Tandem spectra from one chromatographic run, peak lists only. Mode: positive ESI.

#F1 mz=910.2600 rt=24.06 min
> 221.0846 100
> 357.0679 96
> 343.0155 93
> 341.0181 70
> 355.0700 64
> 149.0449 62
> 283.0482 59
> 281.0510 59
> 342.0182 53
> 223.0811 50
> 356.0721 49
> 147.0659 47
> 361.0271 43
> 222.0849 40
> 225.0433 40
> 431.0865 33
> 359.0319 32
> 207.0321 31
> 282.0516 30
> 344.0164 28
> 358.0685 28
> 299.0614 27
> 266.9986 25
> 360.0273 25
> 301.0582 24
> 285.0093 21
> 268.9959 20
> 287.0059 19

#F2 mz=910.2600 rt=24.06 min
> 431.0022 100
> 430.0706 49
> 432.1199 42
> 433.0593 41
> 357.0128 41
> 428.9963 37
> 356.0245 27
> 343.0554 25
> 355.1078 24
> 340.9688 16
> 342.0472 14
> 358.0222 14
> 359.0244 12
> 283.0152 11
> 281.0740 11
> 343.9556 10
> 893.3471 8
> 267.0048 7
> 268.9982 5
> 282.0886 5
> 283.9976 4
> 505.1902 4
> 892.5220 4
> 267.9208 4
> 599.5415 4

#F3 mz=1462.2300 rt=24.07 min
> 1412.9922 100
> 1339.0077 98
> 1324.9758 77
> 1429.1262 54
> 1237.0295 53
> 1250.9185 42
> 1324.1270 26
> 1412.1477 25
> 1265.1453 22
> 954.0236 20
> 1374.0544 19
> 1162.1262 18
> 1162.9755 18
> 953.0591 17
> 1427.0844 15
> 1355.1344 15
> 879.2743 14
> 769.7197 14
> 1323.1133 14
> 1250.0221 13
> 1248.9625 12
> 1398.0117 12
> 1373.2473 10
> 1409.8347 9
> 1236.1854 9
> 1427.9833 9
> 891.8441 9
> 1027.0536 8

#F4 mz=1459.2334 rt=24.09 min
> 1323.0187 100
> 1337.0543 70
> 1410.9648 55
> 1425.2128 43
> 1427.0856 29
> 1248.9032 26
> 1146.6288 20
> 1412.4907 19
> 951.5251 16
> 1411.6300 14
> 936.8617 12
> 1248.0302 11
> 1233.0481 11
> 864.8466 8
> 1100.1974 8
> 1334.9661 8
> 1442.8013 7
> 1353.1418 6
> 1071.0292 6
> 1402.2974 6
> 683.7479 5
> 877.9595 5
> 1234.9562 5
> 1426.0741 5
> 999.0259 4
> 1173.5070 4
> 1175.2236 4
> 1099.0195 4

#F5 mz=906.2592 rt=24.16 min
> 184.0735 100
> 355.0703 79
> 341.0182 76
> 221.0847 56
> 281.0512 45
> 359.0287 31
> 149.0451 25
> 429.0890 24
> 225.0432 21
> 299.0619 20
> 147.0658 17
> 400.9850 17
> 207.0328 16
> 415.0371 16
> 266.9993 14
> 285.0099 13
> 185.0770 12
> 239.0951 10
> 326.9659 6
> 475.0029 5

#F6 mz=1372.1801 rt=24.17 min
> 1338.9996 100
> 1250.9109 29
> 1338.3805 26
> 1249.9197 9
> 1162.9973 7
> 1176.9658 5

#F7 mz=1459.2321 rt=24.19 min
> 1335.9664 100
> 1248.0050 42
> 1321.9363 41
> 1409.9883 31
> 1424.0632 24
> 1233.8600 22
> 1351.9188 19
> 1335.1139 16
> 1159.8431 12
> 1320.9874 11
> 1425.9629 8
> 1232.9773 8
> 1246.8997 7
> 1409.3718 6
> 1145.8003 6
> 1261.9387 5
> 1173.9257 5
> 1423.1147 5

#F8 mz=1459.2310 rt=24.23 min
> 1426.2605 100
> 1324.1178 95
> 1412.1354 95
> 1428.0903 74
> 1338.0450 72
> 1250.1178 42
> 1235.5564 39
> 1337.2505 35
> 1162.0945 34
> 1345.5660 31
> 1161.0863 30
> 1323.1666 28
> 1236.2513 25
> 1443.2704 22
> 1353.8140 19
> 1264.1010 18
> 1012.9353 17
> 1450.0187 16
> 609.8497 15
> 1404.2817 15
> 1249.4027 14
> 1176.1202 13
> 1232.9366 10
> 1147.0085 9
> 970.8168 9
> 460.9596 8
> 1425.5128 7
> 1101.4938 7

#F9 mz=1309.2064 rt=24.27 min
> 1276.8654 100
> 1188.9333 37
> 1100.8875 11
> 1188.2063 7
> 1115.0629 7
> 1293.0171 5

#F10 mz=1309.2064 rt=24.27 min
> 1275.9742 100
> 1188.0316 39
> 1099.9742 12
> 1114.0448 7
> 1187.0039 7
> 1292.2173 6

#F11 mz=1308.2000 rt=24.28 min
> 1275.0515 100
> 1186.9598 50
> 1098.9227 17
> 1274.4232 16
> 1112.9739 11
> 1290.9287 9
> 1024.9041 6

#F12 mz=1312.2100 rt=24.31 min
> 1278.9703 100
> 1190.9386 43
> 1294.9600 17
> 1278.0796 13
> 1102.9729 12
> 1190.1167 12
> 1117.0216 7
> 1101.9833 5
> 1189.0964 4

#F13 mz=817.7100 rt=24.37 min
> 184.0036 100
> 185.0394 26
> 799.6512 25
> 186.1098 9

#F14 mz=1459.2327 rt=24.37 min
> 1336.9459 100
> 1424.9325 95
> 1411.1837 79
> 1322.8367 75
> 1234.8914 61
> 1352.7937 58
> 1427.0780 46
> 1249.1005 38
> 1263.1300 36
> 1248.3900 35
> 1026.9468 24
> 1234.2853 22
> 1354.0580 21
> 1442.6152 18
> 1410.0608 16
> 1146.9163 16
> 951.8839 15
> 610.9900 14
> 1086.7974 13
> 541.4285 13
> 1161.0769 12
> 1158.9423 11
> 1386.3766 11
> 343.7209 11
> 1353.4006 10
> 1409.0176 10
> 1443.3140 9
> 939.1062 9

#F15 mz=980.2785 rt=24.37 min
> 281.0513 100
> 341.0181 95
> 221.0847 83
> 355.0703 70
> 149.0450 46
> 299.0619 46
> 415.0370 40
> 359.0287 39
> 225.0433 35
> 147.0658 31
> 207.0326 27
> 266.9993 20
> 429.0891 19
> 285.0097 19
> 239.0953 18
> 400.9852 15
> 326.9660 14
> 344.9768 10
> 475.0042 6
> 295.1024 5

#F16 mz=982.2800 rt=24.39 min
> 221.0845 100
> 281.0512 96
> 341.0179 81
> 149.0450 71
> 355.0706 61
> 147.0658 46
> 299.0620 45
> 225.0434 44
> 342.0181 36
> 359.0289 35
> 343.0162 34
> 282.0516 33
> 207.0324 30
> 356.0706 30
> 357.0676 30
> 415.0369 29
> 283.0485 28
> 285.0093 21
> 266.9995 20
> 360.0291 20
> 239.0951 19
> 222.0855 19
> 416.0396 18
> 417.0350 17
> 301.0596 17
> 429.0881 14
> 223.0805 14
> 361.0276 13

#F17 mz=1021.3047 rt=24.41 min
> 961.7698 100
> 530.5225 94
> 695.7588 92
> 983.5173 87
> 327.3083 77
> 838.8243 76
> 1003.8176 71
> 991.5413 70
> 741.6505 64
> 1014.4463 63
> 752.8575 63
> 982.1890 49
> 575.5082 47
> 808.8099 46
> 977.5801 46
> 611.4167 45
> 737.5013 42
> 855.6516 42
> 381.3343 41
> 960.8448 41
> 915.8696 40
> 1015.2896 37
> 563.2923 37
> 390.4463 37
> 633.7153 35
> 837.3627 27
> 978.6599 26
> 519.7274 25

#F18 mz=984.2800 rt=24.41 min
> 221.0845 100
> 281.0510 90
> 343.0159 82
> 149.0450 76
> 283.0486 68
> 357.0674 59
> 282.0518 59
> 341.0181 56
> 147.0658 48
> 342.0188 47
> 355.0703 45
> 225.0433 38
> 223.0813 37
> 356.0709 36
> 222.0849 35
> 361.0269 34
> 299.0615 33
> 359.0309 30
> 207.0328 29
> 301.0586 28
> 417.0346 23
> 266.9997 21
> 344.0161 21
> 300.0617 21
> 360.0293 19
> 285.0105 19
> 416.0352 18
> 239.0951 17

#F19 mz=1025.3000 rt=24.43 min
> 936.7423 100
> 988.3391 95
> 983.9509 68
> 1006.9537 57
> 893.7739 56
> 893.1089 56
> 494.6041 36
> 976.4803 35
> 870.4672 32
> 803.0363 28
> 1007.8102 26
> 994.6951 26
> 992.6134 26
> 738.3129 23
> 912.2616 23
> 978.6718 21
> 811.3763 19
> 998.6564 19
> 983.1844 18
> 658.9125 17
> 517.3063 15
> 1000.5552 14
> 863.0432 11
> 962.3933 9
> 894.5599 6

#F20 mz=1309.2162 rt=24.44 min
> 1276.9954 100
> 1189.0730 63
> 1293.1931 32
> 1188.3311 21
> 1100.9799 21
> 1114.9630 11
> 1026.9786 10
> 1292.4778 9
> 1203.1534 7
> 1099.9337 6
> 1187.1058 6

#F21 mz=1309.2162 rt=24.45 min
> 1276.0609 100
> 1187.9727 87
> 1291.9574 39
> 1099.8550 29
> 1113.8320 17
> 1275.3538 17
> 1187.0013 13
> 1025.9730 8
> 1202.1764 5
> 1011.8866 5
> 1025.1436 5
> 891.8525 4

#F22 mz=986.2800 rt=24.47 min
> 430.9895 100
> 282.9498 87
> 433.0788 81
> 506.9903 78
> 431.9882 77
> 505.0038 64
> 505.9963 59
> 280.9594 57
> 281.9402 52
> 356.9585 50
> 430.0040 47
> 283.9534 45
> 342.8977 37
> 284.9433 31
> 357.9747 30
> 508.0300 29
> 358.9935 26
> 355.9623 26
> 428.9973 25
> 433.9962 22
> 343.9232 22
> 504.0122 21
> 969.0869 21
> 355.0567 21
> 345.0043 18
> 340.9858 18
> 509.0077 18
> 341.9178 18

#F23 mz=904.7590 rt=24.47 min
> 184.0735 100
> 904.7567 26

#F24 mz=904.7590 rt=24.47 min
> 869.6300 100
> 886.6568 46
> 851.6281 40
> 613.4191 39
> 853.7104 38
> 769.5454 19
> 589.4741 15
> 575.4322 13
> 904.7716 11
> 621.4429 8
> 615.3564 6
> 587.4243 6
> 885.7549 6
> 786.5825 5
> 729.5563 5
> 595.4896 5
> 631.4332 5
> 597.5082 4
> 647.4363 4

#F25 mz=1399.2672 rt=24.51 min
> 1276.9744 100
> 1189.0072 32
> 1351.0216 24
> 1263.0021 24
> 1276.1022 22
> 1188.0106 17
> 1293.0787 16
> 1365.1141 13
> 1100.9023 13
> 1292.3721 11
> 1174.8875 11
> 1115.0459 7
> 1026.6676 7
> 1364.4774 6
> 1366.9098 5
> 1100.0200 4

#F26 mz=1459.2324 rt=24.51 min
> 1335.9246 100
> 1423.8411 41
> 1247.9777 34
> 1335.2111 27
> 1321.9182 26
> 1410.0420 20
> 1261.9121 17
> 1351.9863 14
> 1233.9319 13
> 1247.1353 12
> 1159.9441 8
> 1320.8005 7
> 1173.9844 7
> 1351.1830 6
> 1442.1062 5
> 1233.1519 5
> 1085.9138 5
> 1426.1891 4

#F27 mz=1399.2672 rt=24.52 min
> 1275.9760 100
> 1187.9622 35
> 1291.9998 22
> 1261.9785 22
> 1274.9182 20
> 1350.0077 19
> 1099.9038 18
> 1364.1089 17
> 1187.1063 13
> 1173.8500 11
> 1366.0813 10
> 1114.0535 8
> 1098.7548 7
> 1291.3711 6
> 1202.0033 6
> 1260.8583 5
> 1086.0400 4

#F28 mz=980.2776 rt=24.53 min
> 281.0511 100
> 341.0180 90
> 221.0846 83
> 355.0703 72
> 149.0450 52
> 299.0620 42
> 359.0287 39
> 415.0368 35
> 147.0657 34
> 225.0433 33
> 207.0325 25
> 429.0890 20
> 266.9990 19
> 285.0096 18
> 239.0950 17
> 326.9662 16
> 400.9848 16
> 344.9771 7
> 475.0053 6
> 324.9863 4

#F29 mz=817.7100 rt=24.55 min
> 183.9884 100
> 184.9673 28
> 799.6205 28
> 185.9740 8

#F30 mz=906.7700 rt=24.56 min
> 871.6443 100
> 429.0306 41
> 615.4789 40
> 577.5034 39
> 853.6746 35
> 355.0231 28
> 533.3978 27
> 493.2904 26
> 888.7199 25
> 507.3733 17
> 855.7072 12
> 340.9738 12
> 467.3160 12
> 589.4680 11
> 771.6044 8
> 576.6691 7
> 614.4965 6
> 887.7271 6
> 281.0321 6
> 731.3524 4
> 597.4320 4
> 430.0798 4

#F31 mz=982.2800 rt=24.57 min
> 281.0511 100
> 221.0847 78
> 341.0181 74
> 149.0450 63
> 355.0699 54
> 299.0618 37
> 147.0658 33
> 359.0290 32
> 207.0320 31
> 225.0427 31
> 282.0522 29
> 343.0160 29
> 342.0180 28
> 356.0713 26
> 357.0678 23
> 283.0496 23
> 415.0371 21
> 417.0318 17
> 266.9998 16
> 285.0086 15
> 360.0267 15
> 222.0854 14
> 430.0901 13
> 361.0251 12
> 429.0872 12
> 239.0964 12
> 300.0617 12
> 416.0372 11

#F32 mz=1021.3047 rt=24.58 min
> 575.4981 100
> 909.8755 93
> 721.5530 82
> 994.4940 63
> 961.7151 62
> 837.8073 56
> 1003.5986 55
> 985.6490 54
> 963.9609 52
> 996.8040 47
> 992.5590 46
> 523.2844 46
> 976.6690 44
> 1017.7319 36
> 723.4843 34
> 255.2799 33
> 327.3422 32
> 1004.2516 32
> 982.5801 27
> 555.5586 25
> 543.4542 25
> 908.6440 23
> 812.8679 18
> 808.6441 18
> 944.6313 16
> 613.3920 14
> 895.4355 13
> 1008.6750 12

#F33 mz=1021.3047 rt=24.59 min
> 996.6113 100
> 947.7579 81
> 962.6988 77
> 1002.9745 72
> 995.7737 49
> 781.5988 49
> 575.4625 48
> 1003.6722 46
> 764.5338 45
> 766.6829 36
> 601.5165 36
> 639.5238 35
> 936.6162 33
> 621.4445 29
> 809.8554 29
> 919.7913 28
> 553.5236 27
> 689.5177 25
> 891.9545 25
> 838.5758 23
> 687.3475 19
> 983.9695 18
> 978.6670 18
> 792.5883 17
> 987.4172 16
> 1007.7527 15
> 557.6784 14
> 907.6313 14

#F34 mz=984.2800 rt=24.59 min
> 505.0869 100
> 431.0789 86
> 283.1754 78
> 281.0251 66
> 430.1294 52
> 432.1697 51
> 282.1308 50
> 504.1862 50
> 357.1389 50
> 429.0610 46
> 343.1151 43
> 433.0820 39
> 503.0519 39
> 355.0683 37
> 506.1127 34
> 507.1132 33
> 341.0087 27
> 356.0554 27
> 342.0234 26
> 358.1648 20
> 327.0020 19
> 359.1538 17
> 344.0516 17
> 284.3148 17
> 966.5477 15
> 269.0850 14
> 266.9613 14
> 301.1301 12

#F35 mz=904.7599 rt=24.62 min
> 184.0735 100
> 904.7573 63
> 95.0849 6
> 575.5062 6
> 149.1338 5
> 648.5012 4
> 135.1177 4
> 340.3003 4

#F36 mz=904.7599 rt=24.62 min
> 869.6195 100
> 613.3839 44
> 886.6688 43
> 853.6347 37
> 851.6376 32
> 575.4147 26
> 589.4190 15
> 491.3484 6
> 769.6353 6
> 729.5901 6
> 595.3802 6
> 885.7805 6
> 647.4764 5
> 621.5023 4

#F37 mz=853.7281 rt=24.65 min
> 597.3940 100
> 835.5971 20
> 523.3828 11
> 599.4056 8
> 571.3599 7
> 741.5138 6
> 541.3986 5
> 755.5324 5
> 613.3942 5
> 579.3755 5
> 769.5419 5
> 313.2134 4
> 727.4977 4

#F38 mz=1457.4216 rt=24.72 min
> 1335.1343 100
> 1409.1194 62
> 1350.7982 53
> 1422.9972 41
> 1247.0552 38
> 355.0553 34
> 428.9307 34
> 430.0398 31
> 1320.9734 22
> 431.0344 20
> 356.0887 17
> 503.1395 17
> 1399.4155 15
> 1351.7964 15
> 1233.0138 14
> 1441.1238 13
> 1332.6331 12
> 1010.9360 12
> 1393.2452 11
> 1423.6038 11
> 1261.0581 11
> 1349.0913 10
> 325.0428 10
> 1407.4727 10
> 504.2872 10
> 1430.5436 10
> 1186.1913 10
> 1373.6105 10

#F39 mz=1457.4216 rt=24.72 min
> 1408.5026 100
> 429.1143 42
> 355.1828 31
> 1422.3472 22
> 1407.6744 18
> 503.0927 17
> 1406.8278 16
> 1368.9497 15
> 1391.8926 15
> 356.1977 14
> 1439.2521 12
> 341.4222 12
> 1421.2388 11
> 504.0137 10
> 1389.1959 10
> 430.1619 9
> 1413.4585 8
> 445.1642 7
> 1369.8673 6
> 1397.1007 6
> 1330.9335 6
> 371.3270 6
> 1368.1001 6
> 726.0298 5
> 1169.8990 5
> 1232.2789 5
> 1301.1921 5
> 1041.0078 5

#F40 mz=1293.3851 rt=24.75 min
> 355.0558 100
> 429.1297 71
> 371.2050 66
> 445.1001 63
> 341.1654 43
> 325.0901 33
> 356.0272 24
> 357.0945 22
> 431.1246 20
> 342.1231 17
> 446.1599 17
> 281.1894 17
> 372.2122 13
> 520.1382 12
> 503.3046 11
> 1234.0261 11
> 447.2017 11
> 430.1354 11
> 327.0305 10
> 269.0640 10
> 266.9200 9
> 373.1832 9
> 519.2416 8
> 596.0020 8
> 343.1148 7
> 889.3811 7
> 1180.7653 7
> 667.1119 6

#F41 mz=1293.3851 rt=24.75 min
> 371.0048 100
> 428.9531 90
> 354.9330 74
> 445.0844 62
> 340.9290 47
> 280.9686 42
> 446.0172 39
> 429.9806 35
> 356.0680 32
> 1277.0791 28
> 342.0229 22
> 372.1024 17
> 325.0018 17
> 503.0569 16
> 504.0743 15
> 519.1647 13
> 267.0339 13
> 1188.9943 12
> 1204.8495 11
> 444.3916 10
> 520.2322 10
> 282.0641 10
> 325.9825 8
> 267.8844 8
> 1038.0081 6
> 1204.0786 6
> 1100.8734 6
> 1276.2593 6

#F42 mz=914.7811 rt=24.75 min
> 557.3458 100
> 556.3452 64
> 795.5836 49
> 555.0577 29
> 190.0433 28
> 505.1822 27
> 523.0815 27
> 550.8891 27
> 184.0737 26
> 161.2069 25
> 326.6560 24
> 359.8932 24
> 130.0614 23
> 548.3328 22
> 906.7095 22
> 392.7459 22
> 240.0361 21
> 180.9074 21

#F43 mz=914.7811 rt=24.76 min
> 879.6329 100
> 896.6862 10
> 897.6768 6
> 895.8772 5
> 855.6414 4

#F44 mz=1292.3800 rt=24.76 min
> 354.9026 100
> 445.0269 79
> 429.0861 65
> 370.9576 65
> 340.8939 50
> 518.9818 26
> 502.9819 24
> 324.9407 23
> 1273.8715 22
> 280.9343 20
> 1276.0217 17
> 327.0989 10
> 267.0031 10
> 1203.9401 7
> 1202.9772 7
> 893.6032 6
> 1275.0018 6
> 358.9268 5
> 835.6529 5
> 1279.3583 5
> 1238.4435 5
> 1233.1506 5
> 1231.7417 5
> 1036.9877 4
> 1217.9637 4
> 943.7494 4
> 1187.9314 4

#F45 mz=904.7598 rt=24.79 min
> 184.0735 100
> 904.7537 71
> 311.2376 15
> 647.5046 6
> 312.2404 5
> 648.5081 4

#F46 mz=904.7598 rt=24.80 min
> 886.6292 100
> 869.5635 95
> 647.4229 77
> 577.3930 76
> 613.3878 68
> 648.4182 59
> 851.6679 54
> 853.5840 52
> 575.4158 45
> 885.7179 45
> 587.4128 40
> 621.3729 38
> 623.4011 27
> 576.4028 23
> 622.4612 23
> 887.6327 23
> 573.4397 20
> 311.1290 19
> 624.4518 17
> 313.1598 13
> 547.3832 12
> 631.4648 11
> 493.3726 11
> 589.3098 10
> 491.2402 10
> 591.3669 10
> 844.4843 9
> 603.5821 9

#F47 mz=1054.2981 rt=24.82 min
> 221.0846 100
> 281.0513 96
> 355.0703 88
> 341.0180 67
> 149.0451 56
> 356.0707 46
> 299.0620 45
> 147.0659 38
> 225.0430 36
> 282.0517 34
> 342.0183 32
> 415.0366 32
> 359.0285 31
> 207.0326 30
> 266.9988 28
> 285.0099 28
> 222.0851 23
> 239.0952 20
> 400.9843 18
> 416.0370 17
> 360.0286 15
> 326.9660 15
> 300.0623 14
> 401.9849 13
> 429.0883 12
> 344.9776 9
> 267.9985 8
> 430.0888 8

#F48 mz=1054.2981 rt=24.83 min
> 281.0512 100
> 355.0703 99
> 221.0847 89
> 341.0181 74
> 149.0450 51
> 299.0619 40
> 225.0433 36
> 415.0371 32
> 359.0286 31
> 147.0658 29
> 266.9993 27
> 207.0326 27
> 285.0096 26
> 400.9854 20
> 239.0950 17
> 326.9661 14
> 429.0886 12
> 344.9767 10
> 475.0046 6
> 295.1033 4
> 324.9881 4

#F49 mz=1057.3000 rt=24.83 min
> 221.0847 100
> 281.0514 87
> 149.0451 70
> 355.0705 68
> 341.0183 53
> 356.0709 50
> 357.0677 42
> 282.0517 41
> 225.0431 41
> 147.0657 40
> 299.0622 39
> 342.0180 37
> 207.0326 35
> 283.0483 31
> 222.0851 31
> 343.0159 31
> 266.9996 27
> 285.0099 26
> 359.0284 23
> 300.0618 20
> 415.0376 19
> 416.0386 18
> 358.0677 17
> 223.0809 17
> 417.0356 17
> 239.0953 17
> 360.0296 14
> 226.0434 13

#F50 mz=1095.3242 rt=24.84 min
> 1076.7910 100
> 961.7086 91
> 1078.0652 84
> 1036.0562 82
> 1066.3918 74
> 1087.5886 68
> 1053.9669 56
> 1072.6682 51
> 1080.4189 50
> 1017.0980 49
> 1078.7734 47
> 972.8502 39
> 979.9326 37
> 1038.6295 35
> 1056.2448 35
> 1060.1123 35
> 491.5076 34
> 986.7471 33
> 1058.5703 29
> 1065.6002 29
> 981.9053 28
> 812.6309 28
> 1074.9294 28
> 503.9395 23
> 429.2645 23
> 991.1437 21
> 1040.1428 20
> 1001.5607 19

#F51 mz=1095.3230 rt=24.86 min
> 1035.9060 100
> 1038.9690 81
> 1064.2385 75
> 1046.6024 54
> 1076.1215 48
> 1067.4099 46
> 655.7369 40
> 569.5249 34
> 956.7676 28
> 811.5051 28
> 1070.9172 27
> 1052.9213 24
> 1044.6117 22
> 1077.2133 22
> 1084.4491 14
> 815.8533 13

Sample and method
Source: Homo sapiens
MS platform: LTQ Velos ETD
Material: blood plasma
Method: LC-MS/MS lipidomics, positive mode
Clinical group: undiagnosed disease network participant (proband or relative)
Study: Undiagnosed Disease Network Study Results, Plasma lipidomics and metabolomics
